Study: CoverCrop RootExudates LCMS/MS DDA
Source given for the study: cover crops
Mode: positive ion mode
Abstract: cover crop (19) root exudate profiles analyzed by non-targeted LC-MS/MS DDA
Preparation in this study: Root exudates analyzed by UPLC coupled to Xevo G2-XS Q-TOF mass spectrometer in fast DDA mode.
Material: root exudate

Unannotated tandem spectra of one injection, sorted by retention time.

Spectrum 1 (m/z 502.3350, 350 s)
mz,intensity
89.0605,100
103.0753,93
147.1002,84
133.0877,56
161.1195,45
205.1457,44
242.2141,43
133.0956,28
117.0912,27
59.0501,25
114.0913,25
112.1147,20
101.0620,15
191.1308,13
142.1214,13
485.3412,10
112.1099,9
484.2370,9
100.1143,9
210.1520,8
422.3233,8
131.0758,8

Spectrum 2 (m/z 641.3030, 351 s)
mz,intensity
398.1917,100
216.1382,44
244.1332,34
217.1200,33
265.1551,32
131.0493,24
399.1960,17
248.1281,7
200.0921,7
380.1822,7
161.0563,6
245.1377,4
352.1871,4

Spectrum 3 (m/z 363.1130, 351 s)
mz,intensity
319.2745,100
320.2830,20
112.1125,19
126.1275,17
237.1981,6
281.1302,6
114.0913,5
178.0988,5
149.0274,5
149.0208,4
282.1529,4
83.0866,4
133.0754,4
264.1568,3

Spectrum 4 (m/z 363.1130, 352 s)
mz,intensity
319.2737,100
112.1115,31
320.2780,25
126.1298,15
114.0920,9
282.1510,8
237.1925,7
346.2278,7
281.1297,6
264.1990,5
91.0555,5
123.0850,5
237.2008,4
178.1046,4
175.1188,4
128.1082,4
183.0514,4
223.0773,4
114.1001,3
281.0602,3
206.1134,3
281.1426,3

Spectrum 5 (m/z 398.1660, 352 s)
mz,intensity
149.0238,100
114.0921,74
112.1135,63
265.1550,60
248.1290,48
143.0441,35
200.0934,26
189.0915,26
100.1117,23
202.1242,22
116.0342,20
210.1516,20
217.1159,18
231.1057,18
143.0526,16
266.2174,13
317.1938,13
182.0827,13
160.0741,12
161.0619,12
182.1529,11
316.1815,11

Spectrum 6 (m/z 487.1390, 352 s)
mz,intensity
457.1534,100
427.1416,94
397.1322,88
367.1209,69
337.1108,56
307.1000,44
277.0901,36
247.0798,21
458.1570,10
428.1465,9
217.0673,8
398.1407,8
349.2162,6
338.1154,5
278.0966,4
368.1243,4
112.1115,3
349.2016,3

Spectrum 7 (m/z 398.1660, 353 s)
mz,intensity
112.1123,100
114.0923,67
100.1127,65
149.0250,63
143.0466,58
265.1508,39
210.1519,32
182.1569,24
248.1313,23
316.2017,23
113.1151,22
202.1333,21
200.0955,21
142.1232,16
217.1162,15
161.0609,14
189.0938,14
196.1712,13
166.1225,13
145.0624,13
116.0434,13
116.0363,12

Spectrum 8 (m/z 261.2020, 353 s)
mz,intensity
97.0763,100
179.1542,69
180.1578,6
98.0800,3

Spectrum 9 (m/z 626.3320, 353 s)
mz,intensity
626.3479,100
626.4116,1

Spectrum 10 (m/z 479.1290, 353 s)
mz,intensity
265.1071,100
207.0658,19
266.1125,13
375.1043,6
149.0240,4
112.1114,3
215.0556,3

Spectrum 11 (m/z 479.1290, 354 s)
mz,intensity
265.1067,100
207.0657,13
266.1122,11
149.0248,5
375.1086,5
112.1127,3

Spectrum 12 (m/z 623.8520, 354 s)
mz,intensity
144.0771,100
133.0868,69
166.0929,62
89.0596,58
188.1035,46
177.1097,34
210.1150,26
166.0850,18
221.1386,17
232.1317,12
177.1196,10
112.1115,9
309.1897,6

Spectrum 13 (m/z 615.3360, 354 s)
mz,intensity
133.0872,100
179.0900,98
149.0806,82
166.0893,64
119.0684,62
144.0748,58
209.1040,55
89.0621,46
488.3734,32
195.0912,30
566.7512,27
608.4643,27
144.0876,26
119.0772,25
239.1201,25
597.3301,23
149.0942,23
225.0927,23
544.9252,23
122.0620,23
177.1152,21
112.1107,20

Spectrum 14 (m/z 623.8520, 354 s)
mz,intensity
133.0863,100
144.0766,94
166.0905,75
188.1014,65
89.0614,42
210.1176,38
177.1149,28
623.8547,16
112.1115,16
89.0554,15
221.1409,14
210.1303,14
232.1282,14
131.0775,11
606.3193,10
177.1010,10
519.1749,9

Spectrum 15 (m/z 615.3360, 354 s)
mz,intensity
209.1029,100
144.0789,78
112.1130,69
133.0844,67
114.0933,63
166.0902,62
179.0902,61
149.0785,54
239.1128,52
119.0697,48
444.8452,38
598.3861,36
207.0722,32
89.0616,30
602.4574,29
454.3459,29
197.1003,26
518.7231,26
598.4451,25
456.3126,25
497.4101,25
188.1053,25

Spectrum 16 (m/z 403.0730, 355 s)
mz,intensity
229.0476,100
149.0232,79
207.0656,73
171.0052,24
230.0492,6
331.2090,6
208.0692,5
150.0276,5

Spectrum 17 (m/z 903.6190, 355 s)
mz,intensity
903.6144,100
903.4572,1
903.4897,1
903.5313,1
903.4294,1

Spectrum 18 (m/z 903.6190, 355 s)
mz,intensity
903.6148,100
903.4453,1
903.4905,1

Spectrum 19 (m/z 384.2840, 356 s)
mz,intensity
100.1129,100
266.2147,72
201.1966,56
184.1715,51
166.1226,44
114.0926,38
283.2415,30
265.2282,28
112.1128,23
300.2633,21
210.1452,12
138.1281,12
284.2244,12
209.1650,10
267.2172,10
210.1604,8
249.1870,8
182.1604,6
302.1624,6
303.1694,6
304.0970,6
302.1441,6

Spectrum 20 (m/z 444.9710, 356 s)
mz,intensity
114.0919,100
112.1134,68
210.1478,26
172.1346,26
316.1744,25
100.1120,20
196.1687,17
268.2149,15
327.2827,12
326.2805,11
213.1925,11
209.1664,11
127.0409,10
323.2495,10
155.1300,10
341.2427,9
196.1751,9
322.2518,9
212.1751,9
228.1532,8
226.1940,8
276.7272,8

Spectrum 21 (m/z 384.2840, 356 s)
mz,intensity
100.1137,100
266.2132,60
201.1982,51
184.1689,39
114.0909,34
166.1224,30
265.2275,30
300.2651,25
283.2380,23
112.1142,20
210.1517,20
114.0988,19
209.1673,18
166.1310,17
83.0878,16
115.0966,14
284.2260,13
138.1294,12
302.1863,12
282.2512,11
182.1540,10
301.2671,9

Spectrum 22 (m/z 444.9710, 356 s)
mz,intensity
114.0919,100
112.1109,38
316.1783,25
112.1184,17
210.1484,16
172.1326,14
326.2832,14
228.1599,12
209.1652,11
213.1946,11
220.1928,10
141.1451,10
182.1542,9
141.1361,9
196.1760,9
439.3704,8
341.2424,8
166.1225,8
226.1927,8
346.2327,7
145.0463,7
100.1149,7

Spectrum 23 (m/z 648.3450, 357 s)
mz,intensity
648.3594,100
648.4240,1

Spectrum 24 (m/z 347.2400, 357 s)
mz,intensity
265.1910,100
165.1022,58
183.1142,28
266.1938,10
247.1811,9
137.1080,5
166.1057,3

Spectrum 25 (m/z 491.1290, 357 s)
mz,intensity
277.0680,100
278.0727,10
129.0518,9
295.1179,7
317.1063,4
112.1121,4
215.0968,4
215.0868,3

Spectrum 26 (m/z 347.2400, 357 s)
mz,intensity
265.1910,100
165.1030,61
183.1132,32
247.1819,13
266.1944,12
137.1069,5

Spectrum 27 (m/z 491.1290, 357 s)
mz,intensity
277.0685,100
278.0726,8
129.0525,7
295.1208,6
215.0926,6
317.0994,5
112.1149,5
295.1103,3

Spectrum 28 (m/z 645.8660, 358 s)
mz,intensity
133.0865,100
166.0891,98
144.0757,94
188.1042,91
89.0605,59
177.1120,42
210.1141,39
210.1230,28
221.1376,21
144.0865,17
166.1003,13
232.1265,9
232.1394,8
265.1654,7
437.7982,7

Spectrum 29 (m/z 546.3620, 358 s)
mz,intensity
147.1026,100
103.0755,60
133.0858,57
89.0595,43
546.3547,30
191.1320,16
161.1184,16
249.1708,13
210.1495,12
103.0826,12
114.0935,11
101.0601,11
59.0490,11
205.1437,10
87.0433,9
352.7930,9
112.1120,8
131.0714,7
528.3553,7
235.1620,6
112.1197,6
145.0829,6

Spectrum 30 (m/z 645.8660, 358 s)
mz,intensity
144.0780,100
166.0910,80
133.0855,79
188.1032,61
89.0634,40
177.1127,38
210.1154,31
645.8735,24
89.0554,17
221.1396,16
177.1047,15
232.1310,13
637.4714,11
112.1190,8
178.1168,8
265.1641,7
